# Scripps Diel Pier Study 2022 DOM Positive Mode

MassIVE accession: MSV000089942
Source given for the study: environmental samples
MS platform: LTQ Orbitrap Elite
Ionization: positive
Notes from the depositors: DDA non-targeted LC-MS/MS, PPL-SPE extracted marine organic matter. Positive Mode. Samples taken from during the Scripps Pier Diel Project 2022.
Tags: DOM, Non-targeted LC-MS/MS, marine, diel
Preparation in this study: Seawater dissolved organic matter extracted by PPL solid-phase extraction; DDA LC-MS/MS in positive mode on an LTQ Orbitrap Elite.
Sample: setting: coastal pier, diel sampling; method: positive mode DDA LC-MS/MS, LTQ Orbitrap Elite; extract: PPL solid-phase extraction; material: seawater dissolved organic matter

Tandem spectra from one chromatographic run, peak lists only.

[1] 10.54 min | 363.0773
363.0768	1.00
348.0535	0.01

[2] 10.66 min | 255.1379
255.1371	1.00
255.0223	0.47
255.1160	0.10
255.0825	0.07
255.1710	0.05
254.1072	0.02
255.2071	0.02
254.0140	0.01

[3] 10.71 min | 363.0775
363.0769	1.00
348.0530	0.01

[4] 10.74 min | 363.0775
363.0767	1.00
348.0523	0.01

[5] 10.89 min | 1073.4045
557.1094	1.00
427.0828	0.46
687.1357	0.39
413.0679	0.36
1073.3966	0.31
543.0922	0.31
817.1616	0.26
669.3071	0.25
283.0415	0.18
113.0230	0.18

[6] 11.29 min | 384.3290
384.3291	1.00
366.2855	0.14
370.0798	0.13
234.7864	0.13
369.2184	0.12
319.2979	0.08
150.0047	0.08
358.2482	0.08
167.0514	0.08
183.9273	0.08

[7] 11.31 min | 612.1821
357.0671	1.00
239.0945	0.65
355.0691	0.63
91.0570	0.43
299.0612	0.42
356.0698	0.40
301.0586	0.39
167.0551	0.36
375.0774	0.28
241.0913	0.28

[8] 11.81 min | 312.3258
312.3254	1.00
309.0714	0.02
303.0255	0.02
176.2255	0.01
80.1147	0.01
146.1025	0.01
81.0143	0.01
118.0409	0.01
162.0093	0.01
64.9719	0.01

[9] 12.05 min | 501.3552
501.3524	1.00
385.1808	0.12
173.0953	0.05
69.9096	0.04
116.0933	0.03
131.9595	0.03
384.4228	0.03
413.0967	0.03
341.2144	0.03
472.2550	0.03

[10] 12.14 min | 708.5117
551.3276	1.00
495.2648	0.85
607.3899	0.38
663.4539	0.05
439.2025	0.05
55.0289	0.03
144.1012	0.02

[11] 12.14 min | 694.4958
551.3271	1.00
495.2650	0.78
607.3904	0.38
439.2036	0.05
663.4581	0.05
55.0289	0.03

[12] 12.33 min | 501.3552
501.3535	1.00
385.1764	0.14
429.8156	0.02
80.9475	0.02
258.8617	0.01
363.0699	0.01
212.0422	0.01
142.0470	0.01
321.0295	0.01
150.8118	0.01

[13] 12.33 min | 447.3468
389.3049	1.00
183.1019	0.57
397.3118	0.47
185.0240	0.21
224.9881	0.20
99.0218	0.20
355.3424	0.20
78.9238	0.20
55.9169	0.20

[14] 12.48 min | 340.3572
340.3579	1.00
149.8524	0.02
133.0125	0.02
188.8495	0.02
271.0941	0.02
294.8448	0.02
120.8468	0.02
69.9055	0.02
104.8580	0.02
319.9221	0.02

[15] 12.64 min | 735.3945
735.3915	1.00
615.4451	0.03
221.0503	0.03
478.3501	0.02
488.1916	0.02
423.3253	0.02
373.8578	0.02
444.8627	0.02
655.7102	0.02
462.8056	0.02

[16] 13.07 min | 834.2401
299.0608	1.00
239.0944	0.86
355.0689	0.74
167.0550	0.62
357.0670	0.48
301.0587	0.45
359.0276	0.41
300.0612	0.37
356.0696	0.35
91.0569	0.29

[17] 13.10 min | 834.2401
299.0608	1.00
239.0943	0.91
355.0687	0.77
167.0549	0.65
357.0667	0.49
359.0270	0.46
301.0584	0.44
300.0615	0.41
356.0695	0.37
91.0569	0.31

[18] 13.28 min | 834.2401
299.0607	1.00
239.0942	0.84
355.0687	0.71
167.0549	0.61
357.0666	0.51
359.0268	0.43
301.0587	0.43
356.0691	0.38
300.0615	0.37
361.0251	0.27

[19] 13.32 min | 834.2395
299.0607	1.00
239.0941	0.89
355.0687	0.73
167.0549	0.69
357.0663	0.50
301.0585	0.46
356.0691	0.38
359.0271	0.38
300.0616	0.34
361.0254	0.34

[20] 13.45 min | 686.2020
361.0256	1.00
359.0277	0.81
360.0284	0.55
239.0946	0.48
91.0570	0.41
167.0553	0.37
357.0678	0.30
355.0693	0.24
299.0611	0.22
225.0426	0.21

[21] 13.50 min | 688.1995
361.0251	1.00
363.0233	0.40
91.0569	0.38
362.0257	0.34
360.0278	0.33
241.0916	0.33
359.0271	0.30
239.0941	0.29
357.0670	0.29
167.0550	0.27

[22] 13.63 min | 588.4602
588.4633	1.00
348.2497	0.24
520.2648	0.02
481.4818	0.01
443.7031	0.01
286.8842	0.01
204.0190	0.01
301.3733	0.01
256.1269	0.01
152.9768	0.01

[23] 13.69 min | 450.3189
450.3181	1.00
360.3225	0.96
358.3056	0.19
404.3141	0.09
50.0350	0.06
393.1291	0.03
161.9794	0.03
133.9225	0.03
141.9261	0.03
405.1284	0.03

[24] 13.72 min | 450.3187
360.3224	1.00
450.3180	0.95
358.3072	0.18
404.3148	0.08
50.0350	0.05
365.6704	0.03
89.0261	0.02
316.0330	0.02
232.2330	0.02

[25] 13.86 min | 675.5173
675.5231	1.00
523.4708	0.44
447.3054	0.38
419.2772	0.28
153.0518	0.27
545.4527	0.25
397.2975	0.15
95.0856	0.09
425.3259	0.08
123.0964	0.07

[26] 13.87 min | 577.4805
577.4774	1.00
461.3962	0.26
223.1294	0.10
242.2832	0.07
243.2885	0.06
447.3086	0.04
405.2281	0.03
305.1050	0.02
294.2645	0.02
216.2725	0.02

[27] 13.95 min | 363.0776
363.0763	1.00
90.9761	0.51
158.9636	0.40
80.9474	0.09
240.1240	0.07
346.1758	0.05
83.0598	0.03
226.9506	0.03
322.1751	0.02
281.1494	0.01

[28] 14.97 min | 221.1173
221.1142	1.00
203.1064	0.15
161.0957	0.15
175.1113	0.13
179.1068	0.12
161.0595	0.10
165.0545	0.10
193.0853	0.09
175.0749	0.08
203.0692	0.08

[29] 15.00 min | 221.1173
221.1144	1.00
161.0960	0.16
175.1109	0.15
203.1059	0.14
161.0592	0.11
203.0691	0.11
179.1062	0.11
193.0853	0.09
165.0536	0.09
193.1218	0.09

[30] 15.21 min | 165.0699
165.0694	1.00
137.0958	0.02
137.0594	0.02
147.0801	0.02
119.0850	0.01
123.0796	0.01
109.0638	0.01
123.0434	0.01
147.0435	0.01
109.1005	0.01

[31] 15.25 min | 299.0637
271.1323	1.00
271.1694	0.73
235.0946	0.68
281.1519	0.68
253.1218	0.63
239.1073	0.62
253.1575	0.60
243.1016	0.58
239.1433	0.58
225.1257	0.54

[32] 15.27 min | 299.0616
281.1537	1.00
253.1217	0.80
271.0968	0.67
271.1326	0.66
281.1198	0.61
253.1571	0.61
239.1062	0.60
239.1410	0.59
103.0751	0.39
257.1529	0.37

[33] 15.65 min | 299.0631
253.1215	1.00
271.1322	0.86
281.1522	0.79
281.1141	0.61
271.0956	0.60
239.1417	0.57
211.1116	0.50
197.0935	0.50
257.0798	0.48
83.0846	0.47

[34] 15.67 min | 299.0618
281.1523	1.00
253.1213	0.89
281.1157	0.86
225.1274	0.83
271.1322	0.77
239.1054	0.73
271.1690	0.65
147.0794	0.62
253.1584	0.58
299.0594	0.52
